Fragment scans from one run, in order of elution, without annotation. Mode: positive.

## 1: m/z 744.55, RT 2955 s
157.1223(365); 159.1380(95); 167.0341(160); 167.0555(206); 175.1329(823);
176.1364(76); 184.0735(257); 199.1691(166); 223.0640(130); 225.0425(226);
227.2007(297); 233.1746(338); 239.0946(142); 285.0092(586); 286.0099(152);
291.2153(79); 299.0612(694); 300.0626(255); 301.0593(151); 301.1420(79);
307.2630(141); 309.2784(174); 313.2726(77); 344.9752(77); 355.0696(607);
356.0703(222); 357.0688(92); 359.0280(999); 360.0283(326); 361.0264(194);
413.2661(244); 414.2684(143); 433.2335(87); 741.5462(77); 742.5516(808);
744.5583(81)

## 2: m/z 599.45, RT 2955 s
133.0863(106); 137.1069(26); 149.0233(475); 150.0267(49); 157.1223(473);
159.1382(97); 167.0340(63); 173.1179(44); 175.1329(999); 176.1362(87);
191.1641(26); 215.1638(28); 227.2006(94); 233.1746(344); 234.1788(44);
251.1840(29); 255.2308(126); 257.2466(76); 264.0651(67); 271.2633(137);
291.2166(67); 299.2939(58); 301.0600(23); 304.0948(30); 307.2621(30);
309.2272(68); 362.1393(28); 367.2675(68); 389.2513(68); 413.2659(86);
447.2929(70); 471.3039(51); 505.3347(57); 527.3663(85); 563.3775(63);
597.3939(24)

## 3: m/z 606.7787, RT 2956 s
133.0860(186); 149.0234(247); 155.0103(75); 157.1223(424); 159.1379(84);
171.1381(89); 173.0717(65); 173.1170(39); 175.1330(999); 176.1362(84);
183.0418(61); 211.9767(76); 221.9611(111); 225.0427(66); 227.2006(243);
233.1745(315); 234.1779(60); 239.9707(105); 255.2313(221); 264.0651(63);
265.9619(164); 266.9591(248); 271.2615(37); 285.0083(87); 288.0807(35);
291.2168(79); 307.2645(61); 309.2780(81); 323.0941(57); 355.0702(61);
362.1360(56); 367.2670(56); 495.2669(76); 505.3347(36); 560.4196(73);
587.5470(62)

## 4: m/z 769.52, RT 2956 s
159.1382(87); 167.0339(282); 168.0370(48); 171.1376(76); 173.1172(61);
173.1328(44); 175.1329(999); 176.1363(106); 184.0730(114); 185.0808(228);
199.1691(171); 225.0430(62); 227.2003(310); 228.2031(94); 233.1748(473);
234.1781(77); 251.1848(59); 255.2317(147); 264.2678(45); 278.2844(86);
283.2622(80); 291.2151(96); 299.0618(82); 299.2572(54); 301.1411(195);
307.2628(205); 313.2729(57); 323.2581(46); 349.2597(47); 367.2686(45);
413.2660(823); 508.5100(115); 509.4938(464); 510.4964(151); 691.5590(50);
767.5637(57)

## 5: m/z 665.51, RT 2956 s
149.0233(22); 157.1222(44); 175.1329(110); 227.2002(55); 233.1745(45);
264.2683(398); 265.2716(78); 278.2839(999); 279.2873(231); 290.2836(28);
359.0273(58); 376.2520(29); 532.5080(35); 533.5116(20)

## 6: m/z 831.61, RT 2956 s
175.1330(999); 176.1362(119); 184.0735(115); 195.0829(79); 199.1692(555);
215.1642(60); 219.1741(134); 225.0425(175); 227.2003(114); 233.1746(435);
234.1781(75); 239.0941(93); 251.1847(65); 278.2841(91); 285.0090(158);
291.2158(119); 299.0614(282); 301.1413(88); 307.2633(268); 309.2258(75);
309.2786(608); 324.1714(62); 355.0693(199); 359.0286(157); 367.2707(94);
393.2973(124); 413.2659(269); 414.2701(109); 441.2973(233); 442.3000(69);
443.2382(67); 546.4890(216); 547.4896(148); 737.5035(73); 829.3336(61);
829.5972(185)

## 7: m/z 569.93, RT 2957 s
157.1223(377); 159.1378(82); 163.1330(35); 167.0337(88); 173.1178(54);
175.1329(876); 176.1361(121); 182.1901(34); 202.0927(31); 227.2005(999);
228.2041(202); 233.1744(373); 234.1782(62); 251.1844(77); 257.2471(245);
258.2510(65); 264.0650(37); 264.2681(104); 266.2832(64); 266.9588(53);
278.2837(246); 279.2872(61); 283.2623(36); 291.2160(83); 304.0956(31);
309.2263(71); 309.2786(254); 310.2811(70); 362.1414(74); 413.2645(115);
422.8046(116); 457.1696(105); 457.2808(31); 493.2032(81); 505.3320(31);
563.3742(31)

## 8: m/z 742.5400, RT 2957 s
157.1223(367); 159.1382(117); 167.0344(83); 167.0555(261); 173.1172(68);
175.1329(941); 176.1362(99); 184.0733(315); 223.0631(88); 225.0428(208);
227.2004(296); 228.2043(67); 233.1746(429); 239.0947(226); 281.0511(89);
285.0093(382); 291.2161(79); 299.0615(999); 300.0622(251); 301.0598(129);
301.1416(113); 307.2628(119); 313.2734(545); 314.2766(122); 342.9960(68);
344.9755(191); 345.9756(70); 355.0695(460); 357.2103(79); 359.0281(908);
360.0294(134); 361.0264(79); 413.2657(444); 414.2688(115); 551.5026(134);
552.5075(82)

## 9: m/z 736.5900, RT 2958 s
175.1328(25); 199.1689(41); 227.2004(957); 228.2038(142); 255.2316(999);
256.2350(172); 283.2625(47); 313.2724(23)

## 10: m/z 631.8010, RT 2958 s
133.0860(31); 149.0234(141); 157.1223(115); 159.1378(28); 175.1329(296);
176.1362(30); 227.2005(48); 228.2033(20); 233.1746(122); 255.2319(75);
264.2684(999); 265.2721(42); 278.2840(459); 279.2872(103); 291.2172(22);
362.2351(36); 389.2497(21); 413.2659(34); 457.2640(68); 505.3350(23);
563.3807(21)

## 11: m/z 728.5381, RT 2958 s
157.1223(392); 159.1382(97); 167.0341(164); 175.1329(999); 176.1364(97);
184.0734(263); 195.0029(93); 195.0840(67); 219.1742(83); 223.0634(62);
225.0426(67); 227.2004(106); 233.1746(478); 234.1784(70); 255.2321(73);
291.2156(70); 299.0613(85); 299.2573(128); 307.2630(133); 309.2272(57);
313.2735(164); 339.1971(61); 340.3569(451); 356.2122(106); 357.2096(124);
358.1938(60); 359.0282(106); 462.2228(57); 478.2174(104); 518.2846(155);
534.2792(412); 535.2848(147); 537.4879(747); 538.4908(484); 539.4957(124);
674.3124(109)

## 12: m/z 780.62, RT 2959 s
167.0340(35); 175.1329(40); 199.1692(107); 227.2004(977); 228.2039(153);
255.2316(999); 256.2349(175); 283.2628(125); 284.2657(26)

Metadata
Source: Theonella swinhoei
Instrument: Q Exactive
Strain: yellow chemotype
Material: whole sponge
Title: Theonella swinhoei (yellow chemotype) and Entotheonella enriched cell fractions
